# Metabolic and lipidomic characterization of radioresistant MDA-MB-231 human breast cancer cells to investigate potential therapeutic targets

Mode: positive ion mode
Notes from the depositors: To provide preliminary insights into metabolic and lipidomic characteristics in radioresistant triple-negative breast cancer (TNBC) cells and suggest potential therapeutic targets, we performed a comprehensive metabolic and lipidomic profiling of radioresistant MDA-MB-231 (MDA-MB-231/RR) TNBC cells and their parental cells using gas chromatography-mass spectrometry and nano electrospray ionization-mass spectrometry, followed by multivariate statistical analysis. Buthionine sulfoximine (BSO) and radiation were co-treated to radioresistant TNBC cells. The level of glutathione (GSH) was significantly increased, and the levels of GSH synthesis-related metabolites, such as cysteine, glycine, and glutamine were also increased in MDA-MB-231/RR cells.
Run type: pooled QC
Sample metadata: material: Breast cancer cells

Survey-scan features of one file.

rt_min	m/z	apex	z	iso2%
1.33	827.2	1.9e4	-	-
1.33	600.3	1.7e4	-	-
1.33	480.6	2.0e4	-	-
1.33	719.7	2.0e4	-	-
1.33	592.0	1.9e4	-	-
1.33	484.9	1.9e4	-	-
1.33	895.7	3.0e4	-	-
1.33	684.0	2.3e4	-	-
1.33	815.7	2.2e4	-	-
1.33	641.8	1.9e4	-	-
1.34	508.6	3.1e4	-	-
1.34	1036.0	2.4e4	-	-
1.34	598.4	1.9e4	-	-
1.34	702.5	1.7e4	-	-
1.34	796.8	2.5e4	-	-
1.34	578.1	2.3e4	-	-
1.34	1071.7	2.0e4	-	-
1.34	522.8	1.9e4	-	-
1.34	580.0	1.9e4	-	-
1.34	813.4	2.0e4	-	-
1.34	613.5	1.9e4	-	-
1.34	615.8	1.7e4	-	-
1.34	796.3	2.7e4	-	-
1.34	591.0	2.1e4	-	-
1.34	614.2	2.0e4	-	-
1.34	795.3	1.8e4	-	-
1.34	565.2	1.8e4	-	-
1.34	897.5	1.7e4	-	-
1.34	734.5	3.6e4	-	-
1.34	832.7	2.6e4	-	-
1.34	774.3	2.4e4	-	-
1.34	985.6	2.3e4	-	-
1.34	733.8	2.3e4	-	-
1.34	616.9	2.1e4	-	-
1.35	960.3	2.1e4	-	-
1.35	824.0	2.1e4	-	-
1.35	671.2	1.8e4	-	-
1.35	630.7	1.8e4	-	-
1.35	686.6	1.8e4	-	-
1.35	612.2	2.7e4	-	-
